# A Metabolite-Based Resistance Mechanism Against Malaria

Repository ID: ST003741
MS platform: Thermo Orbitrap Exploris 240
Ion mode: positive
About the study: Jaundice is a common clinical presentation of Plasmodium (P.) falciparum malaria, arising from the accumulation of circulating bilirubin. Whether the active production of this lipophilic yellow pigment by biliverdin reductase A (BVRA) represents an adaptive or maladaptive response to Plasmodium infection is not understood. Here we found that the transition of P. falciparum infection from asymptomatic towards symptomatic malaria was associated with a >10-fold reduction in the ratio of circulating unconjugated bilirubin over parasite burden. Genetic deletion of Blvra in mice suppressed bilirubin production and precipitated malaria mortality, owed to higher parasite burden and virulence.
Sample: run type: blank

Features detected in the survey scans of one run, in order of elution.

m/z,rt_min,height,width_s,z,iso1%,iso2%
199.0564,5.59,1.2e4,15,-,-,-
207.1586,5.59,9.3e3,8,-,-,-
124.0866,5.60,5.0e4,4,-,-,-
131.0812,5.60,3.4e4,10,-,-,-
272.2328,5.60,2.8e4,104,-,-,-
91.1066,5.60,1.8e4,14,-,-,-
284.0656,5.60,1.1e4,19,-,-,-
243.0392,5.60,1.0e4,9,-,-,-
354.3108,5.60,9.7e3,21,-,-,-
138.1217,5.62,2.4e4,17,-,-,-
278.9995,5.62,1.3e4,19,-,-,-
345.1331,5.62,1.3e4,71,-,-,-
222.1120,5.62,1.2e4,95,-,-,-
333.1498,5.62,9.2e3,7,-,-,-
331.1176,5.64,3.0e4,93,-,-,-
241.0437,5.64,2.2e4,12,-,-,-
279.9973,5.64,1.9e4,14,-,-,-
337.3135,5.64,1.2e4,54,-,-,-
264.0235,5.64,1.1e4,5,-,-,-
156.1128,5.65,2.5e4,93,-,-,-
388.3162,5.67,5.1e4,100,1,23,-
161.1281,5.67,1.1e4,45,-,-,-
120.1016,5.68,2.3e4,54,-,-,-
296.1698,5.73,9.9e3,30,-,-,-
332.3178,5.76,1.5e4,21,-,-,-
315.1562,5.82,1.2e4,52,-,-,-
186.1121,5.82,9.9e3,8,-,-,-
271.8526,5.84,1.4e4,36,3,50,-
270.8547,5.84,1.2e4,76,-,-,-
127.0724,5.84,1.1e4,21,-,-,-
76.0755,5.87,2.5e4,19,-,-,-
299.1821,5.87,1.1e4,29,-,-,-
270.1906,5.87,1.1e4,157,-,-,-
288.1799,5.87,9.5e3,47,-,-,-
79.9895,5.88,2.9e4,107,-,-,-
332.3186,5.88,1.4e4,24,-,-,-
304.1749,5.88,1.0e4,90,-,-,-
237.9449,5.90,1.1e4,9,-,-,-
425.2867,5.91,9.8e3,12,-,-,-
139.0499,5.93,2.1e4,54,-,-,-
203.9707,5.93,1.0e4,17,-,-,-
152.0703,5.96,1.6e4,111,-,-,-
153.1383,5.98,1.2e4,338,-,-,-
229.2714,5.99,9.7e3,26,-,-,-
314.8537,6.01,9.2e3,20,-,-,-
216.9807,6.05,5.9e4,89,-,-,-
325.8806,6.05,1.6e4,76,-,-,-
310.2300,6.05,1.1e4,29,-,-,-
199.9986,6.05,1.0e4,7,-,-,-
288.0835,6.05,9.9e3,60,-,-,-
377.8458,6.07,1.5e4,71,-,-,-
408.3312,6.07,1.0e4,9,-,-,-
207.1587,6.09,9.3e3,27,-,-,-
446.2588,6.12,9.2e3,8,-,-,-
332.3176,6.16,1.4e4,32,-,-,-
178.1586,6.16,9.3e3,48,-,-,-
224.1277,6.18,1.0e4,41,-,-,-
259.9922,6.19,1.9e4,16,-,-,-
286.9216,6.19,9.9e3,13,-,-,-
101.1151,6.19,9.2e3,26,-,-,-
258.9946,6.21,2.7e4,11,-,-,-
402.9438,6.21,1.7e4,17,-,-,-
247.9680,6.21,1.3e4,13,-,-,-
156.0755,6.21,1.2e4,10,-,-,-
254.9886,6.21,9.3e3,7,-,-,-
138.0482,6.22,7.6e4,11,-,-,-
254.0157,6.22,5.1e4,14,-,-,-
61.0588,6.22,2.6e4,10,-,-,-
61.0525,6.22,2.2e4,10,-,-,-
287.2437,6.22,1.8e4,11,-,-,-
280.9765,6.22,1.7e4,11,-,-,-
157.0711,6.22,1.1e4,15,-,-,-
209.2008,6.22,9.3e3,36,-,-,-
158.0676,6.24,6.3e4,13,-,-,-
155.0684,6.24,6.1e4,12,-,-,-
109.0630,6.24,5.1e4,12,-,-,-
257.9968,6.24,4.6e4,13,-,-,-
389.3114,6.24,4.3e4,10,1,21,-
155.0748,6.24,3.1e4,9,-,-,-
253.0179,6.24,2.4e4,10,-,-,-
296.9504,6.24,2.2e4,13,-,-,-
295.9525,6.24,1.9e4,16,-,-,-
401.9460,6.24,1.6e4,14,-,-,-
367.0558,6.24,1.3e4,9,-,-,-
279.9787,6.24,1.1e4,10,-,-,-
255.0134,6.24,1.1e4,8,-,-,-
392.9151,6.24,1.1e4,9,-,-,-
60.0564,6.24,9.9e3,10,-,-,-
248.9658,6.26,2.0e4,13,-,-,-
226.1215,6.26,1.2e4,24,-,-,-
368.0538,6.26,1.2e4,7,-,-,-
286.2371,6.26,9.2e3,13,-,-,-
352.2322,6.27,9.8e3,11,-,-,-
272.1851,6.30,9.2e3,23,-,-,-
138.0546,6.35,1.1e4,16,-,-,-
332.9155,6.38,1.8e4,84,-,-,-
376.8480,6.40,1.1e4,56,-,-,-
686.1995,6.40,9.1e3,32,-,-,-
146.1172,6.41,2.1e4,21,-,-,-
332.3177,6.41,1.4e4,21,-,-,-
524.3598,6.43,1.4e4,116,-,-,-
236.9381,6.43,9.7e3,30,-,-,-
293.8845,6.44,1.7e4,72,-,-,-
393.3382,6.46,7.6e4,110,1,27,-
333.9134,6.46,6.3e4,95,-,-,-
310.2299,6.49,1.0e4,45,-,-,-
335.9087,6.50,2.6e4,76,-,-,-
176.1121,6.50,1.8e4,8,-,-,-
284.9102,6.52,1.7e4,74,-,-,-
196.1327,6.52,1.0e4,19,-,-,-
288.1569,6.52,1.0e4,35,-,-,-
72.0442,6.52,9.5e3,64,-,-,-
228.0071,6.53,2.9e4,152,-,-,-
326.8794,6.53,1.1e4,62,-,-,-
185.9774,6.53,9.5e3,29,-,-,-
285.9080,6.55,2.7e4,82,-,-,-
307.8890,6.55,2.5e4,59,-,-,-
332.3175,6.55,1.4e4,174,-,-,-
289.1405,6.55,1.0e4,8,-,-,-
183.0197,6.55,9.6e3,45,-,-,-
227.0095,6.57,4.0e4,159,-,-,-
324.8824,6.58,2.7e4,77,-,-,-
146.0921,6.58,1.4e4,8,-,-,-
297.8603,6.58,1.1e4,30,-,-,-
334.9112,6.60,6.9e4,99,-,-,-
292.8869,6.60,2.0e4,99,-,-,-
202.9983,6.60,1.1e4,97,-,-,-
178.9490,6.61,9.8e3,43,-,-,-
309.9133,6.64,1.2e4,45,-,-,-
157.1696,6.66,1.0e4,34,-,-,-
323.8846,6.67,2.6e4,73,-,-,-
306.8911,6.67,2.2e4,54,-,-,-
75.0926,6.71,9.9e3,33,-,-,-
176.9535,6.72,1.2e4,79,-,-,-
470.8104,6.75,1.2e4,22,-,-,-
144.0652,6.75,9.2e3,19,-,-,-
226.0116,6.77,6.9e4,529,-,-,-
195.9930,6.77,1.2e4,75,-,-,-
351.8432,6.77,1.1e4,30,-,-,-
447.3419,6.77,1.0e4,48,-,-,-
268.1749,6.77,9.6e3,17,-,-,-
101.1152,6.77,9.4e3,13,-,-,-
722.5073,6.78,1.3e4,19,-,-,-
454.3729,6.80,9.9e3,127,-,-,-
345.1329,6.80,9.9e3,10,-,-,-
343.3311,6.81,1.3e4,19,-,-,-
202.0528,6.83,3.0e4,11,-,-,-
628.4979,6.83,1.0e4,104,-,-,-
212.1059,6.84,2.1e4,32,-,-,-
389.3195,6.84,1.1e4,37,-,-,-
615.4857,6.84,9.7e3,49,-,-,-
100.9666,6.84,9.7e3,36,-,-,-
74.0971,6.86,5.7e4,6,-,-,-
168.0685,6.86,4.9e4,154,-,-,-
707.4894,6.86,4.8e4,16,1,43,-
225.0277,6.86,2.2e4,10,-,-,-
247.0096,6.86,1.6e4,8,-,-,-
369.9746,6.86,1.5e4,9,-,-,-
376.3243,6.86,1.4e4,77,-,-,-
217.1905,6.86,1.3e4,81,-,-,-
263.9813,6.86,1.2e4,11,-,-,-
368.9770,6.86,1.2e4,9,-,-,-
452.3573,6.86,1.2e4,43,-,-,-
352.2322,6.86,1.0e4,32,-,-,-
177.1130,6.86,9.6e3,21,-,-,-
374.3005,6.87,9.3e4,131,-,-,-
122.0994,6.87,6.2e4,7,-,-,-
708.5099,6.87,3.8e4,15,1,51,-
74.0975,6.87,2.5e4,8,-,-,-
266.0542,6.87,2.4e4,10,-,-,-
248.0074,6.87,1.5e4,11,-,-,-
289.0339,6.87,1.5e4,11,-,-,-
268.0497,6.87,1.4e4,6,-,-,-
416.3725,6.87,1.2e4,43,-,-,-
337.3134,6.87,1.0e4,45,-,-,-
227.0231,6.87,1.0e4,5,-,-,-
316.3203,6.87,9.6e3,65,-,-,-
330.2268,6.87,9.1e3,17,-,-,-
342.3106,6.89,1.6e4,25,-,-,-
302.1955,6.89,1.3e4,119,-,-,-
120.0805,6.89,9.4e3,8,-,-,-
139.0497,6.91,1.6e4,9,-,-,-
332.3197,6.91,1.4e4,8,-,-,-
149.9524,6.91,1.1e4,26,-,-,-
245.1855,6.92,2.2e4,17,-,-,-
332.3428,6.94,1.5e4,77,-,-,-
760.2180,6.94,1.0e4,60,-,-,-
139.0495,6.95,1.3e4,6,-,-,-
314.2683,6.95,1.1e4,22,-,-,-
141.1132,6.97,9.2e3,9,-,-,-
759.2203,6.98,1.8e4,33,-,-,-
332.3201,7.00,1.7e4,38,-,-,-
114.1274,7.01,1.0e4,93,-,-,-
436.3987,7.01,9.9e3,33,-,-,-
181.1695,7.03,1.0e4,148,-,-,-
312.2374,7.03,1.0e4,38,-,-,-
342.2114,7.03,9.9e3,32,-,-,-
121.0838,7.04,2.7e4,6,-,-,-
331.1175,7.04,2.5e4,89,-,-,-
182.9847,7.04,1.3e4,116,-,-,-
385.2983,7.06,9.1e3,12,-,-,-
253.1641,7.07,1.3e4,152,-,-,-
396.3311,7.07,9.9e3,89,-,-,-
199.9877,7.07,9.3e3,17,-,-,-
123.0913,7.09,2.9e4,9,-,-,-
224.0099,7.09,2.4e4,10,-,-,-
375.3041,7.09,2.1e4,78,-,-,-
280.2629,7.09,1.2e4,27,-,-,-
272.2327,7.11,2.8e4,82,-,-,-
210.1121,7.11,2.7e4,184,-,-,-
244.9939,7.11,2.3e4,9,-,-,-
223.0121,7.11,2.1e4,9,-,-,-
165.0509,7.11,2.1e4,7,-,-,-
255.0076,7.11,2.0e4,8,-,-,-
287.0183,7.11,1.3e4,7,-,-,-
132.0652,7.11,9.3e3,26,-,-,-
157.1695,7.11,9.1e3,6,-,-,-
265.0364,7.12,2.5e4,10,-,-,-
245.9918,7.12,2.3e4,8,-,-,-
122.0840,7.12,2.1e4,8,-,-,-
276.9893,7.12,1.5e4,7,-,-,-
264.0385,7.12,1.5e4,9,-,-,-
430.3629,7.12,1.1e4,19,-,-,-
308.2788,7.12,9.6e3,40,-,-,-
225.0075,7.12,9.6e3,5,-,-,-
179.1175,7.14,1.8e4,248,-,-,-
139.0495,7.14,1.5e4,6,-,-,-
141.1132,7.14,1.1e4,20,-,-,-
171.1124,7.14,9.5e3,27,-,-,-
181.0249,7.14,9.4e3,7,-,-,-
100.9667,7.15,9.3e3,14,-,-,-
206.1898,7.17,9.5e3,19,-,-,-
71.0602,7.18,1.2e4,32,-,-,-
74.0948,7.20,2.6e4,18,-,-,-
470.8105,7.21,1.2e4,46,-,-,-
480.3339,7.21,1.1e4,36,-,-,-
454.3729,7.21,9.5e3,14,-,-,-
179.0633,7.21,9.3e3,61,-,-,-
173.1361,7.25,1.1e4,13,-,-,-
182.0219,7.26,1.2e4,109,-,-,-
354.2841,7.28,1.0e4,19,-,-,-
385.2982,7.28,9.6e3,13,-,-,-
143.0812,7.28,9.3e3,7,-,-,-
332.8793,7.29,9.4e3,17,-,-,-
511.8372,7.31,1.1e4,8,-,-,-
155.1063,7.31,1.0e4,25,-,-,-
388.8325,7.31,1.0e4,34,-,-,-
350.8453,7.34,1.7e4,21,-,-,-
209.2007,7.34,9.3e3,7,-,-,-
182.9807,7.35,1.2e4,8,-,-,-
226.1797,7.35,1.1e4,35,-,-,-
276.1952,7.35,9.1e3,20,-,-,-
252.1881,7.37,9.4e3,36,-,-,-
365.3447,7.38,1.4e4,122,-,-,-
227.1273,7.38,9.4e3,33,-,-,-
238.9068,7.40,2.8e4,69,-,-,-
145.1696,7.40,1.9e4,109,-,-,-
202.9982,7.40,1.4e4,47,-,-,-
272.1851,7.40,1.1e4,74,-,-,-
306.8939,7.42,2.0e4,19,-,-,-
312.8392,7.42,1.1e4,18,-,-,-
352.8415,7.42,9.6e3,24,-,-,-
107.9665,7.43,1.1e4,32,-,-,-
280.0960,7.43,9.6e3,6,-,-,-
436.3987,7.43,9.1e3,21,-,-,-
162.1121,7.46,9.9e4,5,-,-,-
332.3431,7.46,1.4e4,39,-,-,-
158.9634,7.46,1.1e4,11,-,-,-
229.1542,7.46,1.1e4,6,-,-,-
192.1590,7.46,9.8e3,22,-,-,-
494.8106,7.48,2.5e4,73,-,-,-
389.2568,7.48,9.9e3,49,-,-,-
240.1801,7.49,6.5e4,139,-,-,-
392.3726,7.49,1.2e4,120,-,-,-
440.3572,7.49,9.8e3,8,-,-,-
129.1383,7.49,9.5e3,25,-,-,-
142.0955,7.51,3.3e4,8,-,-,-
322.2580,7.51,2.0e4,16,-,-,-
292.0212,7.51,1.4e4,7,-,-,-
354.0319,7.51,1.4e4,11,-,-,-
142.0972,7.51,1.3e4,58,-,-,-
314.0033,7.51,1.2e4,7,-,-,-
142.1223,7.51,9.1e3,53,-,-,-
232.0646,7.52,7.2e4,11,-,-,-
187.0975,7.52,6.2e4,9,-,-,-
313.0056,7.52,3.1e4,7,-,-,-
312.0077,7.52,2.7e4,7,-,-,-
290.0261,7.52,2.1e4,12,-,-,-
291.0237,7.52,1.9e4,9,-,-,-
331.0522,7.52,1.6e4,6,-,-,-
379.9951,7.52,1.4e4,12,-,-,-
153.0638,7.52,1.3e4,10,-,-,-
302.9768,7.52,1.3e4,6,-,-,-
169.0968,7.52,1.1e4,195,-,-,-
196.1539,7.52,1.0e4,7,-,-,-
248.0386,7.54,3.1e4,11,-,-,-
380.9928,7.54,1.4e4,10,-,-,-
300.0519,7.54,1.1e4,12,-,-,-
241.1834,7.54,1.0e4,39,-,-,-
117.1019,7.55,3.2e4,202,-,-,-
73.0759,7.55,3.1e4,284,-,-,-
157.1696,7.55,1.1e4,75,-,-,-
448.3621,7.55,9.6e3,16,-,-,-
211.9459,7.57,1.0e4,48,-,-,-
146.1536,7.57,9.1e3,35,-,-,-
158.9635,7.58,1.2e4,7,-,-,-
332.1379,7.60,2.0e4,115,-,-,-
297.2894,7.60,9.2e3,26,-,-,-
222.1120,7.62,1.5e4,99,-,-,-
81.0445,7.62,1.1e4,17,-,-,-
524.3597,7.63,1.1e4,27,-,-,-
245.1135,7.63,1.0e4,5,-,-,-
132.0652,7.63,9.7e3,14,-,-,-
500.3780,7.65,9.2e3,21,-,-,-
284.2061,7.66,7.3e4,115,1,17,-
422.3831,7.66,1.2e4,90,-,-,-
307.8919,7.68,3.3e4,38,-,-,-
226.9510,7.68,3.2e4,60,-,-,-
143.0812,7.68,1.1e4,11,-,-,-
312.2374,7.68,9.4e3,29,-,-,-
158.9626,7.69,1.3e4,9,-,-,-
229.1986,7.69,1.1e4,80,-,-,-
192.1590,7.69,9.9e3,34,-,-,-
306.8942,7.71,2.6e4,15,-,-,-
232.8961,7.71,1.9e4,40,-,-,-
243.9413,7.71,9.7e3,26,-,-,-
117.1383,7.72,1.0e5,6,-,-,-
131.1176,7.72,7.2e4,692,-,-,-
297.8634,7.72,2.2e4,70,-,-,-
378.3569,7.72,1.8e4,101,-,-,-
160.1076,7.72,1.3e4,8,-,-,-
144.0652,7.74,9.3e3,57,-,-,-
323.8658,7.75,4.5e4,23,-,-,-
352.2451,7.75,1.2e4,53,-,-,-
403.8086,7.75,1.1e4,13,-,-,-
324.8633,7.75,1.1e4,31,-,-,-
158.1172,7.75,1.1e4,75,-,-,-
370.2944,7.75,9.2e3,25,-,-,-
277.1041,7.77,8.8e4,8,1,10,-
233.0780,7.77,8.0e4,8,-,-,-
368.2189,7.77,7.3e4,6,-,-,-
189.0519,7.77,4.3e4,7,-,-,-
305.1475,7.77,4.1e4,4,-,-,-
79.9895,7.77,3.6e4,9,-,-,-
322.8679,7.77,3.4e4,15,-,-,-
242.9249,7.77,3.0e4,30,-,-,-
339.8396,7.77,2.2e4,6,-,-,-
266.1511,7.77,2.2e4,6,-,-,-
321.1302,7.77,2.2e4,9,-,-,-
210.0886,7.77,2.0e4,6,-,-,-
258.8987,7.77,1.9e4,6,-,-,-
112.8954,7.77,1.9e4,6,-,-,-
315.1560,7.77,1.7e4,7,-,-,-
391.8531,7.77,1.5e4,42,-,-,-
271.8524,7.77,1.5e4,7,-,-,-
122.9242,7.77,1.5e4,7,-,-,-
203.2225,7.77,1.4e4,33,-,-,-
270.8546,7.77,1.3e4,4,-,-,-
390.8553,7.77,1.3e4,18,-,-,-
338.8418,7.77,1.2e4,4,-,-,-
231.0987,7.77,1.2e4,12,-,-,-
365.1565,7.77,1.1e4,13,-,-,-
409.2703,7.77,1.1e4,4,-,-,-
332.3199,7.77,1.1e4,7,-,-,-
248.8699,7.77,1.0e4,6,-,-,-
480.3339,7.77,1.0e4,20,-,-,-
171.1123,7.77,9.3e3,15,-,-,-
472.7936,7.77,9.1e3,10,-,-,-
254.8807,7.79,2.2e4,19,-,-,-
146.1648,7.79,2.0e4,7,-,-,-
381.8243,7.79,1.2e4,14,-,-,-
91.0580,7.79,9.2e3,8,-,-,-
313.8370,7.80,2.2e4,39,-,-,-
306.8938,7.82,2.3e4,6,-,-,-
332.8794,7.82,1.0e4,29,-,-,-
307.8916,7.88,3.4e4,9,-,-,-
306.8936,7.89,1.8e4,6,-,-,-
127.1227,7.89,1.3e4,327,-,-,-
310.9114,7.89,1.2e4,39,-,-,-
220.9341,7.89,9.1e3,10,-,-,-
162.1121,7.91,1.1e4,16,-,-,-
268.1749,7.91,9.5e3,6,-,-,-
215.0885,7.91,9.3e3,6,-,-,-
254.2666,7.92,9.9e3,27,-,-,-
98.0598,7.94,9.8e3,33,-,-,-
240.9022,7.95,1.1e4,65,-,-,-
524.3598,7.95,1.1e4,6,-,-,-
267.1797,7.95,1.1e4,14,-,-,-
306.8934,7.97,2.5e4,6,-,-,-
388.8326,7.97,1.1e4,30,-,-,-
455.8222,7.99,1.3e4,37,-,-,-
101.1152,7.99,1.2e4,25,-,-,-
337.3134,7.99,1.1e4,74,-,-,-
167.1175,7.99,1.0e4,8,-,-,-
456.8199,7.99,9.9e3,25,-,-,-
218.1494,7.99,9.4e3,32,-,-,-
252.1881,7.99,9.3e3,32,-,-,-
186.9558,8.00,9.4e3,36,-,-,-
137.0455,8.02,1.5e4,75,-,-,-
332.3430,8.02,1.2e4,10,-,-,-
